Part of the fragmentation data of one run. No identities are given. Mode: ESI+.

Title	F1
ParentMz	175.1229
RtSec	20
peak_mz               relative abundance
-------------------------------------------
68.9863               4
70.0709               100
72.0855               6
84.0858               12
84.9645               25
86.9987               8
98.0644               11
98.9796               7
105.0075              8
110.9798              6
113.0139              11
113.0755              13
114.0633              4
116.0752              14
119.0213              8
128.9899              4
130.1006              18
131.0240              12
145.0365              4
149.0197              8
149.0330              11
158.0970              4

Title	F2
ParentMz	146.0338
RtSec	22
peak_mz               relative abundance
-------------------------------------------
72.0852               6
84.0480               32
84.0860               100
84.9649               15
85.0911               9
86.9969               4
88.9939               7
100.1162              7
102.0953              4
102.9738              6
105.0081              6
107.0052              8
144.1054              9

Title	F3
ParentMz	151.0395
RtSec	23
peak_mz               relative abundance
-------------------------------------------
68.9869               23
69.9890               4
70.9857               5
82.0181               13
86.9974               92
87.9985               8
88.9952               10
96.9931               17
100.0287              24
105.0074              100
106.0083              11
107.0056              9
110.0127              16
118.0390              19
123.0176              48
124.0184              5
125.0155              5
128.0239              49
129.0249              5
135.0339              7
146.0344              26

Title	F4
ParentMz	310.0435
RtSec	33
peak_mz               relative abundance
-------------------------------------------
84.0853               13
84.9643               5
98.9806               5
110.0749              5
116.0753              5
130.0914              5
132.1072              5
136.0790              12
162.0602              12
201.9845              7
210.0104              5
219.9952              58
222.0291              6
236.0386              6
238.0056              100
238.0586              7
239.0104              10
250.0245              6
254.0539              8
256.0168              56
257.0199              6
264.0378              8

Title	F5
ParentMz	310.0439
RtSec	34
peak_mz               relative abundance
-------------------------------------------
70.0702               7
84.0851               13
84.9644               6
98.9821               7
110.0752              6
128.0752              5
130.0918              6
136.0783              16
150.0561              5
162.0587              9
201.9840              8
203.0551              5
219.9951              52
222.0275              5
223.0338              4
236.0381              5
238.0058              100
239.0105              12
240.0399              6
250.0278              8
254.0562              7
256.0157              49

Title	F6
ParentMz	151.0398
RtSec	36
peak_mz               relative abundance
-------------------------------------------
68.9871               34
82.0181               15
86.9978               91
96.9921               22
100.0282              28
103.0448              6
104.0532              10
105.0076              100
105.0596              7
106.0082              11
107.0042              11
107.0385              8
110.0129              21
110.0399              22
118.0403              23
123.0178              45
128.0233              48
133.0574              9
135.0348              16
146.0344              27
147.0357              7
149.0520              8

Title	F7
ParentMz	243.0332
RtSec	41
peak_mz               relative abundance
-------------------------------------------
84.0855               15
106.0702              6
116.0536              10
120.0848              7
132.0500              6
134.0634              31
144.0487              7
152.0739              9
162.0590              100
163.0629              10
172.0114              7
185.0468              6
188.0364              10
190.0222              14
199.0431              7
207.0229              5
208.0322              33
219.9956              8
226.0435              17
236.0271              16
238.0058              10
241.1579              8

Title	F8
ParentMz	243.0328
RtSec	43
peak_mz               relative abundance
-------------------------------------------
84.0850               6
110.0749              4
116.0537              11
134.0639              26
144.0503              9
151.0614              5
162.0587              100
163.0616              9
172.0097              8
185.0456              7
188.0375              6
190.0213              15
199.0439              5
208.0330              27
218.0165              6
226.0414              19
236.0272              10
238.0061              5
241.1581              9

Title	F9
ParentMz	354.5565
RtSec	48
peak_mz               relative abundance
-------------------------------------------
86.1011               6
110.0752              12
120.0858              7
132.1074              10
134.0643              12
136.0801              5
144.0486              5
150.0606              5
162.0589              100
163.0633              8
178.0543              6
185.0463              6
199.0433              28
208.0471              52
218.0148              5
219.9955              12
230.0459              6
236.0272              8
238.0051              28
254.0367              13
256.0177              17
280.0182              7

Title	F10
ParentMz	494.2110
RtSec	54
peak_mz               relative abundance
-------------------------------------------
110.0744              9
130.0897              6
138.0600              9
159.0647              7
162.0629              6
170.1028              6
199.1119              30
200.1150              7
231.0833              28
240.1750              9
264.0247              6
287.2077              9
336.1454              5
340.0706              5
350.1595              7
404.1792              7
422.1912              9
476.1960              6
477.1898              6
491.2114              5
491.2535              18
494.2115              100

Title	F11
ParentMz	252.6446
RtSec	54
peak_mz               relative abundance
-------------------------------------------
70.0712               8
84.0861               23
86.1008               9
110.0735              10
116.0745              6
120.0855              11
129.1039              9
130.0914              12
136.0666              24
137.0497              14
165.1040              6
169.9355              10
174.9878              8
175.1228              15
194.0492              7
198.9352              11
203.9406              6
216.9428              18
226.0418              9
234.9549              100
235.9571              10
236.0693              7

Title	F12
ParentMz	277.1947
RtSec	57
peak_mz               relative abundance
-------------------------------------------
84.0849               8
107.0493              5
110.0750              5
130.0697              5
167.0073              5
169.9378              6
198.9339              10
203.9390              5
206.1210              8
213.9267              8
216.9438              11
234.9543              100
235.1819              9
235.9551              8
236.9555              6
247.0165              10
252.9658              35
253.9643              4

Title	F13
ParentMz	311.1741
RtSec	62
peak_mz               relative abundance
-------------------------------------------
70.0714               9
84.0486               7
84.0854               12
86.1002               7
91.0587               7
110.0742              14
119.0531              9
120.0850              100
126.0589              7
129.1058              14
130.0917              9
136.0779              19
137.0284              14
146.0611              12
152.0744              7
165.0612              17
199.0758              11
204.0006              9
209.0915              9
213.1282              9
222.0113              10
294.9196              14

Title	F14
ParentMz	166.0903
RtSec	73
peak_mz               relative abundance
-------------------------------------------
77.0427               5
79.0591               8
84.9644               46
89.0427               8
90.0505               5
91.0594               10
93.0738               6
95.0535               6
102.9735              6
103.0585              71
105.0501              12
116.0534              12
117.0618              25
120.0852              100
121.0894              8
128.0539              15
129.0519              5
133.9821              4
142.9900              10
144.0483              5
145.0565              18
146.0641              9

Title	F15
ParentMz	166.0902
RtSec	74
peak_mz               relative abundance
-------------------------------------------
77.0434               5
79.0589               7
84.9645               52
89.0416               4
91.0593               10
95.0528               9
102.9758              8
103.0583              73
104.0628              7
105.0488              14
116.0542              18
117.0606              25
118.0668              5
120.0847              100
121.0869              6
128.0539              19
129.0516              6
133.9841              7
142.9887              10
144.0491              5
145.0557              14
146.0635              12

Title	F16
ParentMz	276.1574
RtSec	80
peak_mz               relative abundance
-------------------------------------------
84.0849               4
132.1075              5
136.0807              4
198.9332              8
216.9438              14
234.9554              100
235.9546              8
236.9537              10
252.9655              32

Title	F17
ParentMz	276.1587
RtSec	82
peak_mz               relative abundance
-------------------------------------------
110.0773              5
136.0796              11
198.9343              11
213.9262              5
216.9446              15
234.9551              100
235.9555              11
236.9542              11
252.9654              29

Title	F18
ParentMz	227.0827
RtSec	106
peak_mz               relative abundance
-------------------------------------------
84.0848               6
116.0746              15
120.0831              11
136.0827              6
137.0630              6
138.9652              6
156.9762              27
157.0282              5
166.9603              9
174.9883              100
175.9882              9
178.9802              5
184.9733              57
185.9742              6
200.9473              6
202.9840              6
203.9432              5

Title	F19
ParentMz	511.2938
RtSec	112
peak_mz               relative abundance
-------------------------------------------
100.0824              8
120.0590              5
147.0752              7
155.1213              14
169.1377              11
171.1510              5
212.1766              6
214.1937              19
229.2059              13
238.1592              9
251.0707              19
254.1843              8
265.0881              32
322.1470              6
476.2619              6
477.2643              5
492.8418              7
493.2832              100
494.2848              34
495.2914              6
511.2886              35

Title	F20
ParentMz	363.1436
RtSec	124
peak_mz               relative abundance
-------------------------------------------
86.0386               17
86.1020               6
111.0595              10
113.0762              6
144.0866              11
176.1118              4
223.1608              4
232.1132              8
235.0881              6
260.1056              27
261.1080              7
276.1019              6
278.1174              49
292.9047              5
304.0958              100
305.0941              10
320.9077              5
328.9244              5
337.2095              8
338.9146              5

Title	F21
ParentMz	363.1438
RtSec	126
peak_mz               relative abundance
-------------------------------------------
86.0390               8
110.0751              5
111.0588              5
113.0743              7
140.0756              6
158.0173              5
167.1148              5
219.0788              5
232.1093              6
260.1061              23
261.1080              4
278.1157              40
279.1224              7
304.0959              100
318.9043              7
338.9156              8

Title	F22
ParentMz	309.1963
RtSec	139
peak_mz               relative abundance
-------------------------------------------
84.0841               13
86.1017               13
130.0907              10
137.1114              100
138.1158              13
149.1111              6
163.1295              6
205.1744              8
220.1815              11
221.0152              15
221.1684              43
222.1742              7
223.0313              6
239.0258              28
257.0362              44
258.0388              7
262.1925              24
264.2108              75
265.2137              12
266.1880              31
267.1909              8
286.9337              6

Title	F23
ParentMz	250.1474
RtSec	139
peak_mz               relative abundance
-------------------------------------------
70.0692               6
84.0853               10
110.0753              10
119.0543              8
120.0850              7
137.0634              100
138.0669              13
144.0861              13
146.0651              6
158.0985              8
165.0600              7
168.0877              12
172.0794              10
179.0747              7
196.0807              7
198.9326              9
203.9443              9
214.0918              7
216.9440              17
223.0480              11
234.9552              90
235.9533              10

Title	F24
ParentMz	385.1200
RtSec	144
peak_mz               relative abundance
-------------------------------------------
84.0835               9
97.0339               6
110.0741              12
112.0548              67
116.0754              6
120.0465              5
120.0830              6
130.0882              6
136.0812              6
139.0483              6
144.0695              13
147.0591              56
175.1172              5
183.1163              6
187.1119              10
190.0641              100
191.0715              10
224.0506              8
227.0282              7
242.0647              7
336.9169              7
338.1779              6

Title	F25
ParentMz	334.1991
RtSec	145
peak_mz               relative abundance
-------------------------------------------
74.0641               12
84.0492               26
86.1006               11
102.0580              26
107.0551              11
110.0740              13
112.0796              13
130.0906              100
131.0937              9
132.1062              29
155.0850              12
156.0762              9
157.1003              12
169.1388              8
173.0953              29
175.1124              34
197.1343              16
201.0934              8
203.1062              10
232.1111              19
233.1523              18
294.9253              9

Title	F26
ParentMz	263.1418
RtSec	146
peak_mz               relative abundance
-------------------------------------------
70.0706               16
72.0863               7
84.0855               8
107.0535              8
120.0869              14
132.0839              5
137.0635              100
142.0679              6
170.0636              30
171.0702              6
179.0744              8
188.0731              8
197.0417              10
216.9456              5
234.9545              19
244.9403              13
250.1483              9
252.9690              5

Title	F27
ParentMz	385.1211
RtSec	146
peak_mz               relative abundance
-------------------------------------------
84.0847               7
96.0477               5
98.0666               6
110.0743              7
112.0340              4
112.0544              78
120.0496              6
130.0897              4
136.0793              8
144.0712              9
147.0581              44
162.0685              5
173.1316              6
175.1247              4
190.0644              100
191.0665              11
212.1052              4
224.0504              4
242.0634              10
245.0391              4
336.9211              4

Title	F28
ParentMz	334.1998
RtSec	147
peak_mz               relative abundance
-------------------------------------------
84.0490               11
84.0845               11
86.1010               34
102.0602              33
107.0535              19
110.0746              10
112.0794              17
120.0864              10
128.0752              11
130.0903              100
132.1057              26
136.0794              30
155.0854              11
157.0997              14
173.0965              28
175.1133              33
197.1304              10
203.1084              12
215.1432              11
232.1154              14
263.0201              10
291.0135              11

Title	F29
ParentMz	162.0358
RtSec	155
peak_mz               relative abundance
-------------------------------------------
89.0434               38
91.0598               6
105.0499              5
106.0709              7
107.0540              11
116.0537              100
117.0602              12
128.0275              5
133.0560              15
134.0643              45
143.0400              4
144.0499              59
145.0548              13
146.0641              7
148.0421              6

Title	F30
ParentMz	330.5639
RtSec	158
peak_mz               relative abundance
-------------------------------------------
144.0489              5
162.0590              100
163.0622              9
190.0537              5
192.0370              4
202.0214              6
208.0640              4
210.0472              7
220.0319              9
228.0584              7
238.0423              15
246.0107              5
254.0367              8
256.0526              15
264.0215              15
282.0317              44
300.0421              7

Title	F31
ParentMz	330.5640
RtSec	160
peak_mz               relative abundance
-------------------------------------------
144.0485              5
162.0591              100
163.0624              10
190.0538              4
202.0216              6
210.0477              9
220.0318              10
228.0578              6
238.0423              14
246.0113              5
254.0374              8
256.0526              15
264.0213              15
282.0318              39
300.0423              6

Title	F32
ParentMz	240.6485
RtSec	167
peak_mz               relative abundance
-------------------------------------------
72.0855               7
84.0852               32
85.0890               8
86.0998               9
91.0582               5
93.0732               6
103.0580              24
105.0502              5
107.0539              7
110.0738              9
114.0918              7
118.0667              5
120.0850              100
121.0878              11
129.1063              10
130.0906              20
137.0632              6
159.1162              25
162.0600              15
164.1061              6
166.0657              6
175.1247              7

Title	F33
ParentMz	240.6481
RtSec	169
peak_mz               relative abundance
-------------------------------------------
70.0710               10
72.0847               6
84.0862               27
86.1012               7
91.0587               6
103.0586              14
110.0725              6
118.0678              5
120.0847              100
121.0728              5
121.0857              7
130.0697              5
130.0898              16
133.0561              5
137.0677              5
146.0622              8
147.1191              13
150.0929              8
159.1170              11
162.0593              8
188.0402              6
198.1483              6

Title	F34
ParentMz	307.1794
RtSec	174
peak_mz               relative abundance
-------------------------------------------
70.0702               100
84.0839               11
86.1010               25
110.0752              22
112.0911              78
120.0846              9
128.0745              24
130.0690              16
137.0642              35
137.1114              14
156.0839              16
158.0966              9
170.1006              50
175.1235              23
203.0383              11
220.1855              20
221.0486              16
221.1680              20
262.1943              11
264.2090              31
266.1897              15
307.1778              17

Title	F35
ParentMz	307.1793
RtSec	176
peak_mz               relative abundance
-------------------------------------------
70.0705               100
84.0497               6
84.0851               9
86.1011               14
110.0754              18
112.0911              79
128.0741              23
130.0691              11
130.0894              11
136.0812              7
137.0644              39
156.0845              9
170.1003              28
175.1245              9
203.0354              7
205.1727              7
221.0471              9
221.1684              7
264.1698              6
264.2109              11
305.1620              7
307.1797              19

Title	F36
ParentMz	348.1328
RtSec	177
peak_mz               relative abundance
-------------------------------------------
70.0701               8
84.0853               9
86.1011               9
105.0621              11
110.0754              10
129.1066              18
132.0480              47
132.0836              9
133.0513              9
136.0790              8
146.0621              8
150.0599              9
155.0862              9
176.0734              9
201.1255              7
211.0849              8
244.1110              43
248.1422              33
329.1178              7
330.1217              91
331.1249              16
348.1340              100

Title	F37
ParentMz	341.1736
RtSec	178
peak_mz               relative abundance
-------------------------------------------
70.0697               21
84.0851               15
86.1009               27
108.0486              100
110.0754              31
120.0843              27
122.0633              32
124.0435              11
126.0586              46
130.0911              21
136.0794              17
138.0589              26
147.1174              15
148.0428              14
155.1237              11
162.0598              62
166.0538              97
170.1235              10
175.1265              20
251.1417              33
297.1466              73
341.1721              73

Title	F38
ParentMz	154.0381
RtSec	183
peak_mz               relative abundance
-------------------------------------------
102.0508              10
104.0543              9
105.0499              4
117.0623              6
128.0535              56
129.0613              100
130.0682              35
132.0476              30
133.0560              6
144.0498              8
145.0571              6
146.0637              43
147.0693              5

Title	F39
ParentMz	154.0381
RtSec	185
peak_mz               relative abundance
-------------------------------------------
56.9714               4
102.0506              16
104.0546              9
117.0583              5
128.0544              54
129.0607              100
130.0690              30
132.0484              39
133.0552              8
144.0506              6
145.0558              10
146.0643              41

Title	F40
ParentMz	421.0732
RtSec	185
peak_mz               relative abundance
-------------------------------------------
86.1015               5
110.0767              5
120.0863              8
136.0781              10
146.0644              13
161.0963              7
204.0375              6
214.0525              12
220.0328              9
222.0458              10
230.0161              12
230.0471              10
238.0416              13
240.0560              13
248.0269              38
266.0371              100
267.0400              10
276.2005              7
284.0497              12
339.2336              8
418.2308              5
421.0729              5

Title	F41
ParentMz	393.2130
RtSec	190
peak_mz               relative abundance
-------------------------------------------
70.0701               3
84.0860               5
86.1010               16
110.0753              10
120.0854              9
129.1063              6
130.0682              4
130.0928              5
136.0803              12
147.1167              4
159.0946              6
166.0684              4
182.0881              4
185.1698              5
216.0907              26
217.0956              3
230.1060              5
240.0939              10
241.0938              4
279.1361              10
300.1144              16
393.2120              100

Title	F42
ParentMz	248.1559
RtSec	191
peak_mz               relative abundance
-------------------------------------------
84.0861               12
91.0590               7
103.0588              4
107.0535              18
112.1164              24
113.0755              11
119.0537              6
120.0606              9
129.1435              4
131.0529              12
155.1224              57
156.1252              4
179.0895              6
182.0758              9
197.1007              7
207.0847              7
210.0716              14
211.0774              5
225.0948              100
226.0972              16
229.2077              5

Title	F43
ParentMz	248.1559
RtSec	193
peak_mz               relative abundance
-------------------------------------------
84.0856               15
91.0588               9
103.0585              6
104.0657              5
107.0536              13
112.1163              22
113.0750              12
119.0533              7
120.0613              9
129.1432              5
131.0535              12
155.1221              62
156.1252              6
179.0894              7
182.0769              8
197.1005              5
207.0851              6
210.0713              17
211.0771              5
225.0947              100
226.0979              15

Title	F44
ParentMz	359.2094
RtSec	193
peak_mz               relative abundance
-------------------------------------------
70.0705               17
84.0860               10
86.1009               17
110.0751              16
116.0750              8
120.0850              100
121.0886              8
130.0891              7
136.0812              7
146.0630              7
147.1157              9
158.0969              9
175.1233              14
182.0859              9
183.1178              6
191.1224              11
201.1268              6
255.1479              20
272.1761              11
321.0694              7
335.1398              6
359.2129              10

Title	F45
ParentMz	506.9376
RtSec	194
peak_mz               relative abundance
-------------------------------------------
70.0700               19
86.1002               27
124.0433              21
127.0915              23
134.0635              27
136.0785              31
151.0894              20
167.0857              17
177.1061              48
180.0695              24
195.0807              50
221.0958              65
224.1071              20
239.1072              23
245.1522              26
256.1324              26
257.1164              36
267.1009              33
289.1424              100
317.1366              22
342.1698              62
374.1934              48

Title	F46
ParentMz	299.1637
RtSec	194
peak_mz               relative abundance
-------------------------------------------
70.0705               4
84.0495               6
103.0582              13
116.0754              5
120.0850              100
121.0885              9
158.0965              8
159.0950              8
175.1236              11
186.0971              7
223.0312              4
231.1161              9
241.0396              8

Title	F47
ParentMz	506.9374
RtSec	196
peak_mz               relative abundance
-------------------------------------------
70.0707               26
86.1010               33
134.0640              35
136.0790              48
151.0907              26
155.0855              23
177.1051              39
179.0863              24
180.0689              24
195.0808              60
221.0963              65
224.1062              23
245.1530              39
257.1177              35
267.1003              29
279.1379              32
289.1424              100
299.1266              23
317.1394              27
342.1710              49
374.1963              54
392.2066              23

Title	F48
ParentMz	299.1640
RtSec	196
peak_mz               relative abundance
-------------------------------------------
84.0493               5
103.0582              13
110.0750              5
116.0752              5
120.0849              100
121.0887              10
158.0965              7
159.0956              4
175.1230              13
186.0952              5
223.0312              5
231.1169              8
241.0433              6

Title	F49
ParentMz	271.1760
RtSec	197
peak_mz               relative abundance
-------------------------------------------
84.0855               17
107.0532              100
108.0568              6
112.1159              36
113.0750              9
121.0684              11
129.1424              11
133.0680              4
134.0766              6
135.0481              17
148.0561              8
150.0714              55
151.0782              9
155.1216              49
156.1262              4
163.0791              18
165.0946              20
191.0739              42
192.0771              5
206.1216              15
212.1795              4
229.2050              5

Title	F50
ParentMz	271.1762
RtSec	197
peak_mz               relative abundance
-------------------------------------------
84.0858               19
107.0533              100
108.0570              8
112.1164              35
113.0752              10
121.0689              7
129.1425              6
134.0771              5
135.0484              18
148.0561              7
150.0715              46
151.0779              9
155.1219              50
163.0790              20
165.0945              21
191.0742              36
192.0764              4
197.1328              5
206.1214              9
212.1784              4
229.2056              5

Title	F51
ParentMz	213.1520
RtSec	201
peak_mz               relative abundance
-------------------------------------------
79.0572               18
83.0504               5
84.9638               12
91.0589               13
93.0742               34
95.0527               13
97.0698               8
105.0490              14
105.0737              16
107.0542              6
107.0893              17
109.0704              14
109.1043              10
110.0753              5
121.1040              6
131.0904              9
133.1043              25
135.1212              100
136.1257              9
149.1378              6
151.1150              10
195.0948              10

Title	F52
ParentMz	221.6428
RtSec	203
peak_mz               relative abundance
-------------------------------------------
105.0490              4
107.0535              100
108.0569              7
121.0686              5
134.0639              5
144.0486              6
162.0591              31
206.1212              18

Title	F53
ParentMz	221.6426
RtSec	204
peak_mz               relative abundance
-------------------------------------------
107.0536              100
108.0563              7
121.0686              4
162.0589              16
206.1216              20

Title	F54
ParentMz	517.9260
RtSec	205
peak_mz               relative abundance
-------------------------------------------
124.0438              15
130.0689              41
132.0860              15
132.1058              14
134.0641              20
136.0792              21
151.0899              18
159.0956              100
177.1065              31
180.0702              19
195.0811              39
221.0959              48
239.1066              15
245.1541              14
257.1162              31
267.1014              26
285.1121              15
289.1422              93
317.1378              26
342.1687              50
374.1964              46
392.2055              25

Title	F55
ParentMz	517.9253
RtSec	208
peak_mz               relative abundance
-------------------------------------------
86.1016               35
110.0733              18
130.0685              34
136.0787              39
143.1236              22
151.0902              22
159.0959              100
160.0987              19
177.1050              31
180.0697              17
195.0813              22
201.1267              22
206.1204              30
221.0974              43
239.1055              18
257.1154              22
267.1021              25
289.1429              80
317.1389              24
342.1685              49
374.1961              48
392.2054              23

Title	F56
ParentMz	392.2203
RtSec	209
peak_mz               relative abundance
-------------------------------------------
70.0703               9
84.0851               6
86.1011               19
98.1007               32
110.0752              7
120.0857              35
130.0690              6
132.0864              6
136.0807              7
155.1214              8
166.0912              13
171.1530              19
175.1221              6
199.1474              35
201.1273              7
228.0526              9
235.1196              8
247.1459              5
249.1251              5
319.1086              5
319.1754              100
320.1784              19

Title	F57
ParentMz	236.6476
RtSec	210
peak_mz               relative abundance
-------------------------------------------
72.0854               8
84.0857               6
91.0577               8
107.0533              46
118.0664              7
120.0843              6
122.0406              11
130.0685              10
137.0638              100
147.0944              16
161.0653              6
170.0635              7
173.0652              6
189.1085              8
190.0427              5
191.0851              18
192.0905              6
203.9454              5
206.1225              9
217.1011              11
234.9548              14
235.1214              6

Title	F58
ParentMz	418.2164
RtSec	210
peak_mz               relative abundance
-------------------------------------------
86.1016               14
120.0848              7
129.1068              7
130.0696              42
132.0852              36
132.1042              11
134.0648              13
135.0956              7
136.0790              12
142.0677              8
144.0848              7
151.0907              10
159.0958              100
160.0980              16
170.0641              48
177.1068              18
180.0685              9
189.1287              9
195.0803              15
221.0970              13
257.1140              15
289.1441              18

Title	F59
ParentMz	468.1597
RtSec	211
peak_mz               relative abundance
-------------------------------------------
72.0852               5
107.0537              5
120.0853              3
136.0790              3
137.0641              8
147.0484              2
179.0740              3
205.1376              5
206.1212              54
220.1375              4
235.1478              8
236.1315              36
250.1474              8
276.2093              4
277.1946              7
294.2231              5
306.2209              5
307.2044              7
324.2306              6
352.0790              3
455.2575              17
468.1596              100

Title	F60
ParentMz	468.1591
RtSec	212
peak_mz               relative abundance
-------------------------------------------
72.0855               6
86.1010               4
107.0540              8
120.0844              6
137.0642              16
147.0476              5
177.0590              7
205.1377              4
206.1212              100
220.1384              5
235.1475              6
236.1315              41
250.1470              18
276.2090              5
277.1957              10
294.2213              7
306.2199              5
307.2036              11
324.2307              9
455.2565              41
468.1598              92

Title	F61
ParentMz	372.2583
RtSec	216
peak_mz               relative abundance
-------------------------------------------
72.0846               15
84.0854               26
86.1017               100
110.0761              27
116.0766              15
120.0858              44
129.1069              29
130.0671              14
130.0892              31
136.0796              20
147.1164              48
159.0834              14
161.1101              17
166.0900              25
169.1367              14
171.1165              23
209.1129              16
226.1606              14
254.1550              51
260.2007              37
272.1655              39
354.1849              17

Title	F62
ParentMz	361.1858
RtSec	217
peak_mz               relative abundance
-------------------------------------------
120.0839              6
289.1655              100
290.1688              12
361.1859              69

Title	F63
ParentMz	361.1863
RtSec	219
peak_mz               relative abundance
-------------------------------------------
84.0855               5
86.1010               9
120.0872              6
136.0776              5
137.0631              5
289.1655              100
290.1678              11
361.1862              78

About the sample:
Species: Mus musculus
MS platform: impact
Latitude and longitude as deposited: 32.84 N, 117.26 W
Method: LC-MS C18 positive ESI, maXis Impact
Material: feces
Infection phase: post
Extract: 50% methanol
Treatment: Trypanosoma cruzi infection (CL+Luc)
Health: Chagas disease (infected)
Time: day 10 post-infection
Accession: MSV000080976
